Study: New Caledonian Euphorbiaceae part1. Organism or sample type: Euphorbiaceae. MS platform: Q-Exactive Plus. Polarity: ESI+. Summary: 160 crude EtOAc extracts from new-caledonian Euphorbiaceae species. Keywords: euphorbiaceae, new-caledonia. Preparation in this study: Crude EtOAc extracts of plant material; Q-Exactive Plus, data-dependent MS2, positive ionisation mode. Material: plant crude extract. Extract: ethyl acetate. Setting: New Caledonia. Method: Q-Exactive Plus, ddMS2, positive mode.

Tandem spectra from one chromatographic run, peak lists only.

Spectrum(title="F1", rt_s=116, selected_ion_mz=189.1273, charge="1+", peak_mz=[64.9997,84.0449,105.0699,119.0856,131.0855,133.1010,143.0853,144.9471,145.1013,147.0800,147.1167,156.0933,159.1167,171.1167,172.1200,174.1038,189.1272], h=[4,16,8,16,8,7,6,7,18,10,33,26,11,75,7,10,100])

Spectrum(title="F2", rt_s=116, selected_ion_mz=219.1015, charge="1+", peak_mz=[129.0700,131.0854,134.9563,141.0696,150.9508,157.0645,158.0720,159.0803,169.0645,174.0674,175.0748,186.0676,189.0908,190.0947,191.1066,192.9618,201.0910,219.1013], h=[10,27,9,15,11,18,8,30,16,50,13,10,100,13,7,12,48,42])

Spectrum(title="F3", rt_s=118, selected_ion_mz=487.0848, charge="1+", peak_mz=[185.0419,249.0329,275.9694,324.0237,324.0613,325.0309,361.0398,487.0834], h=[50,4,4,100,5,57,5,25])

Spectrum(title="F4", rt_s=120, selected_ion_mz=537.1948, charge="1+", peak_mz=[116.9139,265.7113,271.1055,507.1810,537.1949], h=[7,6,5,12,100])

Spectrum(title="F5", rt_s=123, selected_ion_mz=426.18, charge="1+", peak_mz=[114.0914,179.0678,323.1109,339.1045,340.1080,341.1172,395.1665,396.1703,426.1812], h=[5,2,2,36,14,4,10,5,100])

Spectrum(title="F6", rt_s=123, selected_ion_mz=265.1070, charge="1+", peak_mz=[55.0185,69.0341,79.0547,81.0339,93.0702,95.0495,105.0701,107.0494,109.0286,111.0443,121.0649,133.0647,147.0803,151.0752,159.0804,163.0752,187.0755,265.1070], h=[73,45,45,65,39,36,36,33,35,38,34,39,33,100,35,49,35,51])

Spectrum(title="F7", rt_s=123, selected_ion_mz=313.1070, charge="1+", peak_mz=[63.9326,71.0497,123.0441,161.0595,173.0595,175.0750,197.0599,211.0047,225.0544,231.0806,243.0651,249.0908,255.0646,265.0858,277.0857,278.0893,280.0732,295.0962], h=[10,18,100,22,38,18,18,15,41,24,47,52,11,10,77,12,17,16])

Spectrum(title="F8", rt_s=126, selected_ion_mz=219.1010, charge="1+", peak_mz=[64.9642,129.0699,131.0856,134.9559,141.0697,150.9511,152.9666,157.0647,159.0803,169.0649,174.0676,175.0748,186.0677,189.0909,190.0943,192.9614,201.0910,219.1014], h=[10,10,25,14,21,8,8,15,24,13,47,11,10,100,12,14,36,44])

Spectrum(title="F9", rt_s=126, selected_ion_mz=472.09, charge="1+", peak_mz=[114.0915,185.0420,186.0454,209.1648,228.1592,245.1860,308.0290,309.0344,310.0384,341.2436,345.0440,347.0371,358.2712,371.0344,472.0927], h=[45,100,12,5,22,8,96,55,13,6,5,5,5,7,17])

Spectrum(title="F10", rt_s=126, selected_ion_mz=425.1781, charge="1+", peak_mz=[109.0287,339.1037,347.0339,358.9824,425.1761], h=[4,15,14,4,100])

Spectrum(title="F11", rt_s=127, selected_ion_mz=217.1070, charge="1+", peak_mz=[55.0549,83.0496,85.0652,87.0445,89.0237,89.0601,101.0600,111.0443,127.0754,129.0546,155.0701,156.0735,173.0807,217.1068], h=[10,19,5,5,4,9,15,63,7,11,100,9,43,22])

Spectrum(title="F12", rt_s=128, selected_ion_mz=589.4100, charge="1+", peak_mz=[65.0112,589.4127], h=[1,100])

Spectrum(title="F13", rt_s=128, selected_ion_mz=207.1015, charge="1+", peak_mz=[95.0859,107.0857,119.0856,123.0804,147.0803,147.1167,149.0960,151.0751,161.0596,161.1320,175.0753,176.0831,177.0549,177.0879,184.9693,189.1273,192.0779,207.1015], h=[16,6,6,14,6,5,22,8,11,5,5,100,5,11,12,12,9,28])

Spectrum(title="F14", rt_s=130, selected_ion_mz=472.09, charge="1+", peak_mz=[85.0288,114.0917,163.0388,185.0419,186.0455,308.0290,309.0346,310.0397,347.0341,371.0345,373.0498,397.0489,425.0451,472.0934], h=[5,9,13,40,4,100,75,17,10,16,5,11,6,15])

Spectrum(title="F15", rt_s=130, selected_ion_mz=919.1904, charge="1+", peak_mz=[185.0420,308.0292,309.0367,310.0406,471.0898,472.0929,595.0720,596.0767], h=[36,31,69,7,100,16,12,5])

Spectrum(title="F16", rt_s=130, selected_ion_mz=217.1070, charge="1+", peak_mz=[55.0549,83.0495,85.0653,87.0445,89.0601,101.0600,111.0442,127.0757,129.0546,155.0701,156.0736,157.0108,173.0808,217.1064], h=[10,15,6,5,10,13,57,6,12,100,6,25,42,29])

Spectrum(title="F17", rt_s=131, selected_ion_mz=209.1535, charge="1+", peak_mz=[69.0341,81.0340,95.0495,95.0859,107.0857,109.0650,121.1013,123.0805,123.1169,149.0961,149.1324,151.1116,165.1273,166.1308,203.9383,209.1535], h=[9,9,7,5,9,9,10,8,6,8,7,7,100,11,9,18])

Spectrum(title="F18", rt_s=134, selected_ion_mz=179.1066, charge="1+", peak_mz=[91.0546,93.0703,105.0701,107.0858,109.1014,119.0856,121.0649,123.1170,133.1012,134.1045,134.9561,135.1169,137.0598,150.9512,151.1115,161.0960,162.0995,179.1066], h=[3,12,8,30,3,4,5,2,54,4,4,3,2,2,3,26,2,100])

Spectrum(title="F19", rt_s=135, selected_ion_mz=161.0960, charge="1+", peak_mz=[91.0546,105.0701,118.0653,119.0857,131.0855,133.1012,134.1044,161.0960], h=[10,44,7,6,6,100,9,44])

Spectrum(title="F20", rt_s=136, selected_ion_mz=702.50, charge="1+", peak_mz=[701.4932,702.4962], h=[100,87])

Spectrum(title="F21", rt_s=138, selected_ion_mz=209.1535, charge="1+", peak_mz=[69.0705,71.0497,95.0859,107.0858,109.0650,109.1014,121.1013,123.0805,125.0962,133.1012,135.0803,149.1324,151.1116,165.1272,173.1323,191.1430,203.9383,209.1527], h=[16,15,25,39,19,17,35,27,15,17,14,27,100,23,17,38,34,15])

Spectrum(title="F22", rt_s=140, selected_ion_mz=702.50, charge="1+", peak_mz=[63.7910,702.4967], h=[6,100])

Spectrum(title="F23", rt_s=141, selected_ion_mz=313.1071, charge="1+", peak_mz=[103.0544,114.0916,119.0491,123.0440,131.0490,133.0283,135.0440,139.0387,147.0439,148.0522,149.0599,151.0384,157.0647,161.0595,163.0388,185.0595,277.0851,283.0960], h=[58,13,21,55,81,34,63,10,100,17,26,19,11,23,56,33,10,13])

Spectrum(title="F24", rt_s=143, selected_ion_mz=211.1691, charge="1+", peak_mz=[69.0704,81.0703,83.0496,95.0858,107.0858,109.0650,109.1013,119.0856,121.1013,123.0805,123.1169,133.1011,135.1167,137.0960,151.1116,151.1480,175.1479,193.1586], h=[15,16,12,32,17,14,100,16,10,13,11,17,65,18,11,17,15,13])

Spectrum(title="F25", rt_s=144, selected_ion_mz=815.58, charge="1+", peak_mz=[64.0637,64.0671,815.5808], h=[1,6,100])

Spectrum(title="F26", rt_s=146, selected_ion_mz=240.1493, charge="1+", peak_mz=[84.9601,94.0654,119.0604,147.0915,148.0950,162.9733,180.9842,195.0915,196.0950,240.1492], h=[7,4,15,85,7,3,4,50,6,100])

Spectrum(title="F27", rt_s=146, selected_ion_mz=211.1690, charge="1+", peak_mz=[67.0548,69.0704,81.0703,83.0495,83.0859,95.0858,107.0857,109.0650,109.1014,119.0855,121.1013,123.1168,133.1011,135.1167,137.0959,151.1479,175.1479,193.1585], h=[13,18,19,15,16,35,18,16,100,17,15,15,21,67,20,16,15,14])

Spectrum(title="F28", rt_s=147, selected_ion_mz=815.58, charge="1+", peak_mz=[60.0452,64.9657,192.0096,294.3046,815.5803], h=[1,4,1,1,100])

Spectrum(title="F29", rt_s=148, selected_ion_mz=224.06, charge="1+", peak_mz=[162.0309,163.0385,190.0259,191.0293,208.0364,209.0397,224.0631], h=[21,10,100,23,84,22,66])

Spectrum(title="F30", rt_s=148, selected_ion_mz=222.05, peak_mz=[162.0310,163.0389,179.0338,190.0260,207.0289,208.0365], h=[15,10,4,100,10,96])

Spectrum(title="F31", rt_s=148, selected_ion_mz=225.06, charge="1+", peak_mz=[162.0311,163.0344,164.0430,190.0261,191.0294,192.0311,208.0362,209.0400,210.0416], h=[5,18,8,14,100,21,9,89,22])

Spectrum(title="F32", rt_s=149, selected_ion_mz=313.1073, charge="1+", peak_mz=[103.0546,119.0494,123.0442,131.0492,133.0288,135.0442,147.0442,148.0520,149.0600,161.0598,163.0388,173.0601,185.0598,218.8689,277.0863], h=[34,16,42,44,7,28,100,12,23,12,19,11,21,7,9])

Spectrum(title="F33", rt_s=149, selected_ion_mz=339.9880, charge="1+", peak_mz=[114.0914,207.0286,208.0320,222.0521,280.9739,298.9853,306.9529], h=[15,100,8,30,6,4,4])

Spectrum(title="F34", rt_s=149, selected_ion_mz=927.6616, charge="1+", peak_mz=[927.6624], h=[100])

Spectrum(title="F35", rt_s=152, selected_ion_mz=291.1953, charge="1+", peak_mz=[67.0549,79.0546,81.0703,93.0703,95.0496,95.0858,105.0701,107.0860,109.0651,119.0856,121.0650,121.1010,131.0855,135.0803,145.1011,149.0960,273.1843,291.1950], h=[61,43,84,58,41,41,53,52,60,63,44,41,47,80,43,82,38,100])

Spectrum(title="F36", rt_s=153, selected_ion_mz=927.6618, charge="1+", peak_mz=[927.6614], h=[100])

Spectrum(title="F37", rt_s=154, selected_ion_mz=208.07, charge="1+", peak_mz=[64.0734,121.0645,123.0801,136.0517,148.0516,151.0751,152.0785,163.0385,163.0750,179.0699,180.0734,184.9691,185.9278,191.0335,192.0413,193.0450,203.9379,208.0682], h=[6,3,3,8,10,62,11,8,5,48,10,9,3,11,30,5,10,100])

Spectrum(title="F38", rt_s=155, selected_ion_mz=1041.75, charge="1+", peak_mz=[1040.7456,1041.7480], h=[84,100])

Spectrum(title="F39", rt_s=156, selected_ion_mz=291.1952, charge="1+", peak_mz=[67.0548,79.0547,81.0703,93.0702,95.0858,105.0701,107.0858,109.0650,119.0857,121.0649,121.1012,131.0855,135.0805,145.1011,147.0805,149.0960,273.1849,291.1949], h=[40,38,96,47,49,47,46,58,63,40,44,45,77,44,45,71,47,100])

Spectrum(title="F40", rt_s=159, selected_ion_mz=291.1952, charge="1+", peak_mz=[57.0341,64.0187,67.0548,81.0702,91.0544,93.0703,95.0858,107.0856,109.0649,119.0857,121.1012,131.0854,135.0802,145.1011,147.0800,149.0960,273.1834,291.1939], h=[43,68,49,83,41,57,45,49,46,72,48,46,62,53,56,80,41,100])

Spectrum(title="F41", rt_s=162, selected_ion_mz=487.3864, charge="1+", peak_mz=[69.0706,114.0916,132.1033,209.1646,227.1762,228.1595,245.1856,341.2425], h=[4,100,4,5,5,37,7,19])

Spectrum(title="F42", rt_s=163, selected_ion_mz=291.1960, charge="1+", peak_mz=[67.0549,79.0550,81.0706,93.0704,95.0859,105.0702,107.0860,109.0651,119.0860,121.0649,121.1016,131.0859,135.0806,145.1015,147.0809,149.0961,273.1853,291.1955], h=[37,33,68,43,38,38,39,50,42,32,28,36,53,38,32,72,40,100])

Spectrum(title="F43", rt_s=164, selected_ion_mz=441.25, peak_mz=[114.0915,203.0532,209.1656,227.1758,228.1588,245.1868,341.2444,441.2463], h=[72,9,6,4,13,4,6,100])

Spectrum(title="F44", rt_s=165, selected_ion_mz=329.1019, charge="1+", peak_mz=[91.0544,107.0493,119.0492,123.0441,131.0491,133.0283,135.0439,136.0522,147.0438,148.0518,149.0596,151.0388,163.0386,165.0544,201.0545,235.0751,247.0747,293.0803], h=[8,19,22,26,16,15,34,9,100,57,13,8,20,20,9,9,8,15])

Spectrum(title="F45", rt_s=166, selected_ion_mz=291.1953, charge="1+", peak_mz=[67.0548,79.0546,81.0703,93.0701,95.0857,105.0701,107.0858,109.0649,119.0856,121.0649,121.1012,131.0854,135.0804,145.1012,147.0802,149.0959,273.1844,291.1947], h=[35,36,82,43,43,37,36,58,46,39,39,33,66,36,35,93,45,100])

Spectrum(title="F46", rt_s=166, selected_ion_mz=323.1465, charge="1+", peak_mz=[51.9672,53.9067,69.0340,79.0546,81.0706,91.0545,93.0481,93.0702,95.0857,109.0645,114.0916,121.1011,135.1169,231.1378,323.1463], h=[1,1,1,1,1,1,1,2,2,1,1,1,1,1,100])

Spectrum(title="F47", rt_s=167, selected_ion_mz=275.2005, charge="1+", peak_mz=[55.0549,67.0548,69.0705,79.0546,81.0703,91.0546,93.0703,95.0859,105.0701,107.0857,119.0857,121.1011,131.0854,133.1011,145.1010,147.1167,159.1168,275.2003], h=[15,14,12,14,25,30,21,19,64,22,60,14,17,76,26,71,20,100])

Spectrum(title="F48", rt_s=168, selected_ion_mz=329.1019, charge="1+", peak_mz=[55.0185,63.8949,63.8987,81.0702,107.0494,114.0913,119.0492,123.0442,131.0491,133.0281,135.0440,147.0439,148.0518,149.0594,163.0385,165.0542,201.0542,293.0807], h=[12,22,16,11,16,12,25,30,16,11,34,100,65,16,18,14,11,15])

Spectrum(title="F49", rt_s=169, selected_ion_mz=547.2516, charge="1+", peak_mz=[114.0914,169.0477,228.1590,339.1059,341.1203,342.1229,463.1936,517.2378,547.2510], h=[7,1,1,4,22,2,1,6,100])

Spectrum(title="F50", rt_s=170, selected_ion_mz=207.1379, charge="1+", peak_mz=[67.0548,85.0652,95.0858,105.0702,107.0858,109.0649,119.0855,121.1010,123.0804,147.1165,149.0959,150.0990,161.1323,165.1272,171.1168,184.9693,189.1273,207.1376], h=[20,19,73,12,20,10,22,14,67,23,100,11,23,13,10,21,34,56])

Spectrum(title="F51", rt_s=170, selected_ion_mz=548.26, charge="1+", peak_mz=[114.0916,169.0472,179.0678,199.0556,223.0549,281.1007,311.1106,323.1093,339.1046,340.1085,341.1203,342.1240,463.1941,517.2421,518.2428,548.2544], h=[4,4,2,1,2,2,2,3,9,1,32,9,2,8,7,100])

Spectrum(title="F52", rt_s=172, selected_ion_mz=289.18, peak_mz=[55.0548,57.0341,67.0547,79.0544,81.0702,93.0702,97.1015,107.0859,119.0856,121.0650,131.0854,135.0805,147.0804,159.0801,163.0751,173.0960,271.1688,289.1794], h=[23,29,19,23,24,17,22,24,62,19,18,41,22,100,19,18,20,86])

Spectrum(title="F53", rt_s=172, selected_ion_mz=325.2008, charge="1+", peak_mz=[55.0185,55.0549,67.0548,69.0703,81.0703,83.0860,93.0702,95.0493,95.0857,97.1015,107.0856,109.0651,109.1014,121.0649,125.0960,135.0802,159.0802,163.0386], h=[43,45,77,28,45,37,36,41,29,100,31,35,48,39,71,31,33,43])

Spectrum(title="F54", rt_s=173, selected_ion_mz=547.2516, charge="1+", peak_mz=[75.9121,93.0068,114.0913,131.0488,142.0261,150.8284,247.0989,247.1280,257.9973,341.1214,395.0714,517.2396,547.2497], h=[1,2,2,2,1,1,1,1,2,13,2,6,100])

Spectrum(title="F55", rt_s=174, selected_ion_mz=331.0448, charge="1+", peak_mz=[271.0226,299.0180,300.0219,315.0135,316.0206,317.0238,331.0440], h=[16,100,14,8,54,7,59])

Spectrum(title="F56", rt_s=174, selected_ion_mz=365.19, peak_mz=[55.0549,81.0702,92.0805,93.0700,107.0852,114.0916,133.1007,145.1010,365.1929], h=[4,4,3,6,3,4,3,5,100])

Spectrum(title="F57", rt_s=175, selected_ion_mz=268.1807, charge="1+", peak_mz=[74.0969,175.1228,195.0914,196.0950,268.1803], h=[100,13,46,5,14])

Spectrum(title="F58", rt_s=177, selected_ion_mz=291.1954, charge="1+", peak_mz=[55.0549,67.0548,81.0703,93.0701,95.0859,105.0703,107.0857,109.0650,119.0855,131.0854,135.0803,145.1010,147.0803,149.0960,157.1009,161.0963,273.1844,291.1945], h=[32,40,42,37,31,32,39,42,75,49,77,76,84,40,28,29,89,100])

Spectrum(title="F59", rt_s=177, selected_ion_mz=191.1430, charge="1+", peak_mz=[71.0496,85.0652,93.0701,95.0857,97.0651,105.0700,107.0857,109.1013,121.1012,123.0804,131.0854,133.1011,135.0803,145.1010,147.1166,149.1322,173.1322,191.1428], h=[29,16,13,14,14,18,64,71,53,17,40,35,38,13,27,21,56,100])

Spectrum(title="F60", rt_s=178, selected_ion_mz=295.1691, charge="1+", peak_mz=[105.0700,120.0807,133.1010,207.1169,209.0961,211.1111,221.0957,225.1271,235.1109,237.1264,247.1115,252.1505,262.1342,267.1741,277.1583,278.1615,280.1454,295.1689], h=[16,7,29,12,7,8,9,11,16,12,10,15,20,21,100,18,17,89])
